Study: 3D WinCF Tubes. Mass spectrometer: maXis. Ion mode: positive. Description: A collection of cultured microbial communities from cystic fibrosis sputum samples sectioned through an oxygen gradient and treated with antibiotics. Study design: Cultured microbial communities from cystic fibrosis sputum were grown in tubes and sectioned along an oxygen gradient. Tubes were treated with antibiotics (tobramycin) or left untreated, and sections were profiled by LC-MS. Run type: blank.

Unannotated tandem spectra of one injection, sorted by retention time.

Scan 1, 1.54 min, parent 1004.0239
- 132.990 (14.58),
- 172.960 (18.08),
- 670.049 (9.33),
- 671.986 (9.04),
- 684.690 (9.33),
- 726.768 (10.78),
- 759.770 (10.21),
- 773.469 (11.08),
- 823.939 (6.71),
- 837.741 (14.28),
- 837.793 (9.62),
- 880.764 (27.42),
- 889.789 (8.45),
- 931.064 (13.99),
- 943.986 (100.00),
- 944.144 (13.12),
- 945.001 (25.37),
- 945.152 (10.50),
- 946.011 (9.04),
- 948.817 (4.67),
- 953.752 (9.91)

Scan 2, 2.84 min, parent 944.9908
- 161.020 (58.08),
- 216.060 (67.75),
- 245.098 (69.34),
- 381.241 (41.92),
- 454.975 (74.18),
- 673.197 (64.51),
- 732.917 (100.00),
- 741.758 (54.84),
- 746.740 (35.47),
- 753.907 (45.14),
- 756.983 (56.43),
- 779.645 (53.19),
- 795.207 (56.43),
- 796.643 (58.08),
- 800.058 (50.00),
- 806.723 (72.58),
- 818.953 (64.51),
- 823.647 (62.91),
- 829.316 (50.00),
- 835.614 (38.71),
- 837.776 (62.91),
- 851.943 (54.84),
- 897.055 (66.10),
- 943.271 (96.71),
- 943.326 (59.67),
- 944.997 (64.51)

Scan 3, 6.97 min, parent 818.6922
- 98.986 (7.75),
- 104.102 (6.54),
- 125.001 (6.69),
- 142.935 (6.84),
- 146.980 (8.21),
- 182.022 (8.06),
- 184.072 (100.00),
- 185.077 (14.59),
- 256.824 (8.81),
- 256.955 (11.10),
- 298.913 (7.14),
- 327.183 (6.84),
- 369.331 (8.51),
- 428.790 (8.21),
- 452.248 (7.45),
- 457.713 (8.06),
- 475.247 (6.99),
- 528.917 (5.93),
- 545.921 (5.93),
- 552.476 (8.21),
- 561.544 (7.29),
- 575.364 (7.45),
- 577.875 (6.54),
- 620.908 (6.54),
- 632.568 (6.08),
- 633.604 (7.90),
- 634.587 (5.93),
- 635.571 (8.06),
- 689.191 (8.81),
- 704.629 (6.08),
- 705.061 (6.08),
- 742.012 (7.14),
- 760.481 (6.38),
- 761.430 (6.54),
- 798.551 (8.51),
- 817.122 (6.08)

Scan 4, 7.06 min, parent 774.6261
- 75.991 (11.24),
- 106.918 (9.26),
- 125.003 (12.40),
- 155.082 (12.56),
- 163.153 (11.57),
- 164.000 (9.75),
- 170.995 (8.92),
- 184.073 (100.00),
- 185.072 (18.35),
- 186.073 (7.77),
- 219.003 (11.57),
- 219.024 (12.73),
- 244.150 (15.37),
- 264.263 (16.86),
- 284.861 (6.94),
- 291.322 (6.45),
- 330.153 (7.77),
- 340.289 (8.26),
- 368.342 (9.75),
- 438.885 (9.26),
- 466.830 (6.61),
- 476.834 (6.77),
- 483.193 (6.45),
- 507.488 (7.10),
- 528.041 (8.92),
- 563.912 (7.44),
- 566.539 (6.12),
- 632.575 (6.94),
- 633.572 (8.59),
- 634.613 (8.76),
- 653.045 (7.77),
- 695.033 (8.26),
- 759.463 (6.28),
- 771.044 (7.44),
- 772.562 (7.10),
- 773.065 (6.77)

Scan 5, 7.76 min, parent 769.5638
- 70.978 (12.74),
- 123.117 (15.93),
- 133.093 (16.91),
- 146.977 (12.74),
- 155.142 (13.23),
- 164.008 (16.91),
- 184.074 (78.91),
- 185.081 (14.71),
- 192.009 (13.48),
- 194.998 (13.48),
- 229.158 (15.93),
- 264.265 (16.66),
- 292.120 (19.60),
- 341.250 (12.74),
- 341.304 (14.47),
- 348.288 (15.69),
- 362.267 (16.17),
- 390.291 (15.20),
- 424.356 (14.47),
- 455.904 (12.74),
- 467.393 (13.48),
- 483.267 (13.72),
- 553.892 (14.95),
- 592.575 (19.85),
- 601.517 (18.63),
- 627.534 (100.00),
- 628.534 (15.93),
- 628.630 (13.23),
- 629.542 (20.84),
- 629.617 (15.69),
- 630.567 (12.99),
- 631.567 (19.12),
- 633.574 (14.47),
- 673.586 (12.74),
- 713.432 (14.22),
- 762.500 (13.72)

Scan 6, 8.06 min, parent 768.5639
- 85.097 (9.43),
- 105.068 (8.87),
- 124.994 (8.87),
- 144.066 (8.32),
- 145.101 (7.90),
- 146.980 (16.22),
- 164.008 (18.86),
- 173.088 (10.13),
- 184.072 (100.00),
- 185.079 (8.18),
- 195.003 (7.77),
- 202.101 (7.63),
- 225.108 (8.32),
- 240.209 (7.35),
- 267.269 (8.74),
- 313.272 (8.87),
- 341.304 (19.97),
- 341.331 (8.18),
- 343.317 (16.92),
- 346.836 (7.63),
- 481.377 (7.07),
- 504.961 (7.21),
- 509.276 (7.21),
- 565.536 (7.77),
- 587.481 (9.43),
- 597.477 (7.21),
- 625.520 (9.30),
- 627.535 (25.81),
- 628.542 (21.36),
- 629.561 (9.71),
- 630.549 (7.90),
- 632.578 (7.77),
- 643.516 (7.77),
- 707.477 (8.04),
- 709.508 (12.90),
- 764.517 (8.18)

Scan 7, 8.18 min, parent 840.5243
- 83.085 (16.10),
- 86.092 (14.28),
- 113.091 (16.63),
- 142.126 (24.16),
- 146.981 (15.32),
- 184.071 (100.00),
- 186.076 (16.88),
- 239.276 (18.44),
- 273.996 (16.63),
- 313.268 (15.06),
- 324.958 (19.23),
- 408.135 (14.55),
- 425.315 (13.77),
- 576.511 (14.03),
- 577.515 (22.34),
- 578.527 (15.06),
- 579.271 (14.81),
- 580.540 (18.18),
- 599.530 (23.90),
- 655.569 (17.66),
- 658.624 (19.74),
- 666.478 (20.52),
- 722.478 (18.96),
- 723.500 (21.81),
- 724.485 (14.03),
- 727.574 (15.59),
- 777.591 (14.03),
- 780.561 (21.30),
- 781.612 (16.37),
- 782.563 (49.88),
- 783.572 (18.18),
- 785.569 (16.63),
- 837.619 (21.81),
- 837.671 (35.33),
- 838.560 (15.32),
- 838.677 (16.10)

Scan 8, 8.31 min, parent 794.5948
- 86.103 (10.19),
- 109.100 (9.39),
- 141.128 (10.84),
- 146.980 (30.25),
- 184.072 (100.00),
- 184.174 (8.58),
- 185.072 (26.37),
- 192.003 (10.68),
- 204.095 (10.03),
- 232.972 (10.68),
- 244.091 (10.03),
- 265.250 (12.94),
- 266.267 (9.87),
- 303.994 (11.81),
- 339.290 (10.36),
- 342.316 (10.19),
- 352.053 (9.71),
- 449.202 (10.84),
- 538.558 (9.06),
- 577.525 (14.72),
- 605.554 (24.11),
- 606.554 (26.05),
- 607.566 (26.71),
- 608.534 (10.36),
- 614.487 (31.40),
- 645.680 (9.87),
- 647.419 (10.03),
- 651.634 (9.71),
- 655.564 (14.89),
- 733.563 (12.13),
- 735.470 (15.05),
- 736.544 (9.71),
- 737.474 (18.44),
- 738.472 (14.40),
- 746.471 (9.87),
- 791.669 (8.90)

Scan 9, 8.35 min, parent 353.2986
- 86.090 (9.89),
- 95.086 (10.11),
- 107.047 (14.94),
- 113.074 (10.11),
- 114.089 (14.48),
- 125.001 (17.47),
- 128.107 (6.67),
- 140.088 (13.56),
- 145.046 (16.09),
- 149.081 (10.80),
- 154.101 (7.82),
- 156.129 (5.98),
- 166.053 (10.80),
- 175.140 (11.04),
- 184.073 (100.00),
- 185.125 (6.21),
- 186.029 (7.13),
- 208.214 (10.80),
- 214.185 (16.55),
- 226.282 (10.11),
- 230.144 (9.20),
- 237.184 (12.88),
- 240.246 (10.58),
- 247.231 (11.49),
- 256.258 (14.48),
- 264.267 (70.36),
- 265.270 (11.04),
- 281.122 (11.04),
- 285.170 (12.41),
- 292.106 (10.11),
- 295.275 (8.51),
- 313.283 (11.72),
- 314.296 (12.41),
- 321.313 (11.27),
- 332.305 (10.58),
- 338.346 (8.73)

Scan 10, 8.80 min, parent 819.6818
- 86.096 (3.26),
- 87.102 (3.50),
- 104.104 (3.09),
- 132.862 (2.85),
- 155.171 (3.67),
- 184.072 (100.00),
- 185.075 (13.00),
- 185.103 (3.61),
- 186.076 (5.59),
- 223.058 (2.85),
- 279.229 (3.96),
- 352.280 (2.97),
- 420.267 (3.44),
- 468.412 (3.73),
- 554.346 (2.91),
- 577.512 (2.97),
- 630.537 (5.36),
- 632.565 (4.54),
- 633.574 (10.61),
- 633.664 (3.15),
- 633.714 (3.09),
- 634.583 (4.61),
- 655.322 (3.44),
- 667.669 (3.79),
- 721.552 (2.91),
- 760.583 (6.00),
- 761.587 (7.64),
- 763.485 (2.91),
- 783.582 (3.85),
- 786.932 (3.44),
- 815.700 (5.54),
- 816.640 (3.96),
- 816.689 (3.61),
- 817.595 (3.44),
- 817.673 (25.81),
- 819.677 (9.50)

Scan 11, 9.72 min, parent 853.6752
- 133.091 (13.72),
- 142.112 (11.94),
- 184.071 (100.00),
- 185.070 (12.17),
- 267.998 (11.06),
- 283.015 (16.37),
- 288.988 (12.39),
- 305.986 (11.94),
- 322.012 (13.50),
- 405.485 (17.26),
- 519.474 (14.16),
- 521.252 (14.38),
- 563.402 (11.94),
- 577.518 (18.36),
- 591.521 (12.61),
- 597.483 (10.84),
- 635.522 (10.84),
- 671.625 (13.27),
- 691.594 (13.72),
- 693.436 (11.94),
- 723.478 (14.38),
- 725.562 (18.58),
- 779.567 (15.71),
- 781.978 (10.84),
- 782.566 (25.22),
- 783.580 (11.94),
- 791.585 (11.06),
- 792.586 (25.44),
- 794.599 (17.48),
- 795.618 (17.04),
- 808.023 (14.16),
- 849.681 (13.05),
- 850.656 (11.06),
- 851.617 (16.81),
- 851.661 (30.98),
- 853.677 (14.82)

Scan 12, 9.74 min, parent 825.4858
- 86.094 (5.45),
- 99.083 (4.28),
- 118.083 (4.28),
- 178.184 (4.90),
- 184.073 (100.00),
- 185.076 (4.20),
- 206.055 (8.48),
- 233.039 (4.36),
- 264.262 (6.46),
- 301.266 (5.29),
- 303.991 (5.06),
- 305.980 (31.27),
- 306.982 (4.90),
- 361.270 (4.67),
- 395.315 (4.28),
- 550.153 (4.20),
- 577.511 (9.50),
- 639.488 (8.87),
- 640.499 (4.67),
- 640.585 (5.29),
- 644.605 (4.90),
- 685.628 (4.82),
- 688.588 (5.14),
- 731.374 (4.59),
- 763.500 (8.01),
- 764.484 (4.28),
- 766.487 (4.20),
- 766.582 (5.37),
- 767.602 (5.53),
- 808.668 (4.20),
- 820.480 (5.06),
- 822.563 (6.85),
- 822.644 (5.68),
- 823.604 (5.45),
- 823.648 (4.59),
- 825.483 (15.88)

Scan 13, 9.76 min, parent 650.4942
- 119.083 (9.05),
- 121.103 (7.01),
- 125.061 (6.24),
- 126.050 (6.37),
- 203.182 (6.88),
- 252.269 (10.83),
- 264.267 (21.40),
- 265.269 (9.81),
- 266.273 (5.22),
- 282.281 (7.39),
- 283.277 (6.24),
- 292.225 (14.39),
- 292.294 (5.73),
- 381.258 (16.05),
- 382.258 (16.43),
- 397.936 (8.03),
- 462.352 (31.35),
- 463.356 (12.48),
- 464.373 (8.15),
- 465.355 (7.51),
- 483.216 (5.61),
- 502.482 (6.62),
- 503.373 (7.01),
- 506.532 (7.39),
- 509.466 (6.88),
- 538.489 (7.14),
- 601.523 (5.35),
- 606.619 (6.24),
- 621.668 (5.61),
- 632.425 (6.49),
- 641.093 (5.99),
- 646.626 (5.48),
- 647.439 (13.12),
- 647.582 (5.35),
- 648.621 (10.19),
- 650.493 (100.00)

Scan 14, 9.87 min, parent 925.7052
- 86.105 (8.90),
- 146.980 (12.10),
- 184.073 (45.02),
- 215.158 (11.92),
- 295.015 (10.50),
- 319.229 (8.54),
- 403.906 (9.61),
- 406.904 (10.14),
- 497.353 (9.43),
- 542.491 (10.32),
- 562.408 (9.25),
- 593.494 (9.25),
- 606.477 (9.78),
- 616.312 (11.39),
- 694.924 (12.82),
- 722.590 (8.90),
- 723.520 (10.50),
- 731.487 (9.43),
- 738.785 (9.43),
- 740.549 (10.14),
- 757.546 (9.25),
- 758.575 (9.97),
- 779.524 (8.90),
- 780.542 (13.70),
- 781.557 (9.61),
- 782.546 (8.72),
- 783.564 (10.68),
- 839.671 (9.97),
- 921.814 (16.19),
- 922.010 (100.00),
- 922.670 (13.53),
- 922.786 (8.90),
- 923.009 (37.38),
- 923.701 (16.02),
- 923.784 (13.17),
- 925.705 (33.62)

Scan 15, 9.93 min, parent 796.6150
- 98.987 (6.34),
- 117.092 (6.87),
- 119.088 (8.27),
- 125.005 (7.31),
- 137.137 (8.27),
- 146.978 (19.34),
- 155.006 (7.41),
- 164.004 (6.34),
- 178.109 (6.02),
- 184.073 (100.00),
- 185.075 (7.73),
- 188.079 (6.12),
- 235.165 (7.41),
- 264.269 (6.55),
- 277.969 (6.02),
- 296.355 (6.45),
- 302.229 (6.45),
- 349.202 (6.45),
- 433.170 (6.77),
- 542.486 (11.38),
- 589.557 (7.41),
- 592.586 (6.98),
- 613.560 (6.23),
- 653.554 (16.43),
- 655.567 (7.52),
- 659.596 (11.71),
- 666.476 (8.27),
- 725.561 (8.92),
- 726.556 (12.56),
- 737.541 (7.52),
- 739.483 (7.20),
- 749.514 (8.59),
- 780.555 (6.34),
- 781.554 (7.31),
- 794.616 (6.55),
- 796.625 (11.07)

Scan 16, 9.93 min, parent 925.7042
- 52.081 (15.30),
- 184.075 (33.59),
- 206.051 (12.07),
- 239.231 (13.07),
- 276.202 (16.30),
- 289.203 (11.07),
- 338.286 (10.86),
- 388.923 (10.06),
- 483.369 (11.87),
- 507.355 (10.46),
- 509.363 (11.27),
- 533.418 (10.26),
- 541.418 (10.46),
- 542.482 (12.67),
- 577.525 (16.91),
- 578.517 (10.06),
- 588.466 (11.27),
- 589.497 (10.26),
- 598.485 (10.06),
- 616.519 (13.07),
- 653.478 (9.86),
- 666.479 (11.47),
- 721.462 (19.12),
- 740.547 (11.47),
- 747.689 (10.06),
- 753.892 (11.07),
- 758.565 (13.88),
- 760.604 (10.06),
- 782.561 (15.89),
- 799.632 (10.06),
- 858.735 (10.46),
- 922.008 (100.00),
- 923.005 (33.59),
- 923.680 (25.15),
- 924.035 (14.09),
- 925.707 (19.31)

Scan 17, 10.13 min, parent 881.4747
- 118.083 (13.62),
- 130.097 (12.93),
- 137.142 (18.02),
- 146.977 (17.79),
- 149.099 (12.47),
- 163.146 (12.47),
- 185.082 (12.01),
- 209.090 (10.85),
- 261.220 (10.85),
- 264.265 (15.48),
- 267.995 (13.39),
- 277.094 (12.01),
- 277.217 (12.24),
- 283.999 (18.70),
- 299.199 (12.71),
- 305.979 (100.00),
- 306.978 (12.93),
- 313.297 (14.32),
- 322.026 (15.25),
- 378.139 (12.71),
- 415.359 (12.93),
- 462.473 (12.93),
- 478.290 (13.39),
- 549.500 (14.55),
- 573.569 (14.55),
- 580.502 (14.09),
- 603.542 (16.39),
- 667.462 (12.71),
- 739.011 (18.25),
- 743.562 (11.78),
- 751.318 (11.08),
- 780.684 (11.32),
- 808.569 (12.01),
- 862.606 (11.55),
- 878.706 (14.32),
- 879.661 (12.01)

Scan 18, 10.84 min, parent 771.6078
- 79.054 (8.65),
- 91.051 (9.17),
- 120.965 (9.57),
- 133.089 (9.05),
- 155.032 (11.14),
- 164.009 (19.40),
- 183.210 (9.44),
- 184.074 (50.20),
- 185.082 (8.52),
- 195.100 (16.77),
- 267.270 (12.06),
- 305.295 (8.91),
- 339.351 (9.44),
- 341.306 (12.71),
- 417.262 (9.17),
- 468.377 (13.23),
- 489.351 (13.37),
- 490.351 (17.69),
- 508.364 (8.65),
- 530.533 (8.78),
- 563.537 (9.17),
- 577.514 (9.70),
- 599.489 (9.17),
- 604.544 (9.44),
- 614.787 (10.09),
- 627.430 (8.65),
- 627.531 (32.25),
- 628.535 (27.00),
- 631.571 (10.35),
- 641.507 (18.74),
- 709.495 (8.78),
- 710.508 (11.40),
- 769.461 (13.11),
- 769.581 (12.32),
- 769.698 (10.49),
- 771.606 (100.00)

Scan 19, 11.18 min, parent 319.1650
- 105.062 (9.13),
- 133.077 (16.66),
- 159.091 (9.81),
- 165.048 (10.27),
- 172.112 (6.85),
- 179.108 (10.96),
- 184.889 (10.96),
- 201.136 (9.13),
- 212.124 (14.61),
- 213.055 (13.24),
- 213.110 (32.20),
- 214.112 (11.65),
- 216.089 (13.24),
- 236.150 (9.13),
- 237.113 (12.10),
- 258.110 (11.19),
- 262.130 (13.70),
- 264.121 (9.36),
- 270.280 (11.19),
- 278.138 (13.24),
- 280.173 (11.87),
- 292.116 (8.22),
- 317.232 (10.27),
- 319.165 (100.00)

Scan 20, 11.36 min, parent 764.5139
- 86.092 (6.21),
- 101.068 (6.48),
- 120.965 (6.03),
- 149.130 (4.86),
- 159.907 (5.67),
- 164.004 (16.65),
- 184.071 (100.00),
- 185.074 (13.95),
- 235.170 (9.90),
- 261.101 (5.04),
- 271.124 (4.77),
- 275.198 (5.04),
- 281.206 (5.04),
- 341.313 (6.66),
- 357.309 (6.30),
- 439.375 (6.48),
- 462.925 (4.59),
- 467.362 (5.13),
- 468.386 (4.77),
- 493.372 (7.83),
- 529.009 (4.95),
- 578.530 (5.76),
- 584.593 (4.59),
- 588.553 (5.04),
- 603.527 (8.37),
- 623.486 (5.13),
- 625.517 (14.86),
- 627.539 (11.52),
- 641.496 (7.11),
- 647.594 (4.68),
- 707.483 (5.04),
- 723.486 (5.22),
- 724.518 (4.95),
- 761.570 (5.04),
- 762.546 (4.77),
- 764.511 (8.46)

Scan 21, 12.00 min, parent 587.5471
- 187.148 (11.85),
- 216.917 (11.16),
- 221.109 (14.12),
- 223.156 (15.72),
- 226.940 (10.02),
- 237.144 (13.67),
- 245.108 (10.25),
- 283.303 (10.25),
- 287.919 (14.12),
- 311.291 (6.60),
- 342.765 (7.29),
- 348.252 (11.16),
- 410.251 (8.89),
- 425.935 (9.11),
- 439.339 (6.84),
- 456.465 (12.30),
- 459.319 (10.48),
- 466.504 (8.65),
- 467.398 (10.25),
- 474.186 (7.06),
- 474.303 (6.38),
- 491.699 (10.93),
- 500.087 (10.71),
- 506.978 (7.06),
- 520.245 (10.25),
- 553.383 (8.43),
- 558.586 (10.02),
- 565.849 (7.75),
- 568.567 (8.20),
- 583.821 (7.97),
- 584.511 (8.20),
- 584.614 (30.76),
- 585.525 (6.84),
- 585.544 (9.80),
- 585.613 (15.26),
- 587.544 (100.00)

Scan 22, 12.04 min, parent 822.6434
- 66.040 (8.14),
- 87.041 (9.58),
- 184.076 (19.53),
- 198.965 (10.67),
- 219.157 (8.68),
- 264.261 (7.96),
- 284.711 (8.86),
- 289.297 (8.68),
- 342.935 (9.95),
- 354.228 (7.59),
- 366.035 (8.50),
- 394.024 (13.02),
- 396.902 (7.59),
- 404.977 (7.96),
- 478.760 (10.67),
- 496.365 (8.86),
- 524.403 (8.86),
- 525.409 (8.86),
- 549.412 (9.41),
- 605.528 (7.96),
- 615.291 (9.04),
- 628.602 (11.40),
- 682.607 (9.04),
- 686.602 (8.50),
- 703.645 (8.86),
- 727.423 (7.78),
- 754.487 (10.67),
- 755.651 (13.38),
- 761.465 (7.78),
- 762.520 (8.50),
- 765.497 (8.32),
- 804.107 (14.83),
- 810.586 (8.86),
- 819.507 (8.68),
- 819.626 (10.85),
- 822.645 (100.00)

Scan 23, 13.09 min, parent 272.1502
- 83.929 (14.16),
- 111.079 (9.66),
- 120.079 (8.80),
- 123.090 (8.58),
- 131.094 (12.45),
- 133.073 (10.94),
- 134.070 (8.37),
- 146.065 (8.15),
- 147.076 (10.94),
- 148.086 (100.00),
- 149.068 (10.94),
- 155.063 (11.16),
- 157.092 (11.37),
- 158.187 (7.94),
- 160.118 (15.66),
- 162.127 (10.30),
- 163.098 (13.73),
- 169.084 (10.73),
- 172.083 (7.51),
- 176.114 (11.80),
- 186.094 (9.87),
- 189.108 (10.52),
- 189.141 (13.09),
- 190.116 (8.58),
- 198.103 (9.01),
- 204.124 (15.23),
- 211.110 (16.09),
- 213.109 (8.15),
- 229.174 (11.16),
- 230.139 (28.54),
- 231.132 (20.61),
- 234.105 (13.31),
- 262.127 (9.87),
- 268.757 (7.94),
- 270.186 (14.38),
- 270.271 (9.23)

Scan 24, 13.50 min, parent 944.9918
- 81.110 (57.64),
- 196.057 (56.45),
- 203.993 (56.45),
- 204.223 (49.39),
- 217.878 (55.30),
- 220.940 (51.77),
- 250.093 (64.70),
- 279.937 (47.05),
- 282.186 (100.00),
- 282.905 (75.29),
- 285.932 (62.36),
- 359.177 (52.92),
- 366.136 (70.60),
- 410.822 (58.83),
- 427.195 (52.92),
- 430.962 (49.39),
- 459.135 (51.77),
- 498.034 (51.77),
- 509.415 (47.05),
- 524.802 (55.30),
- 534.813 (63.51),
- 610.673 (59.98),
- 620.824 (70.60),
- 650.730 (44.70),
- 692.739 (49.39),
- 699.457 (45.86),
- 740.713 (59.98),
- 749.721 (50.58),
- 762.709 (50.58),
- 767.454 (72.91),
- 786.063 (69.38),
- 813.796 (54.11),
- 858.686 (57.64),
- 862.500 (47.05),
- 896.477 (58.83),
- 919.766 (51.77)
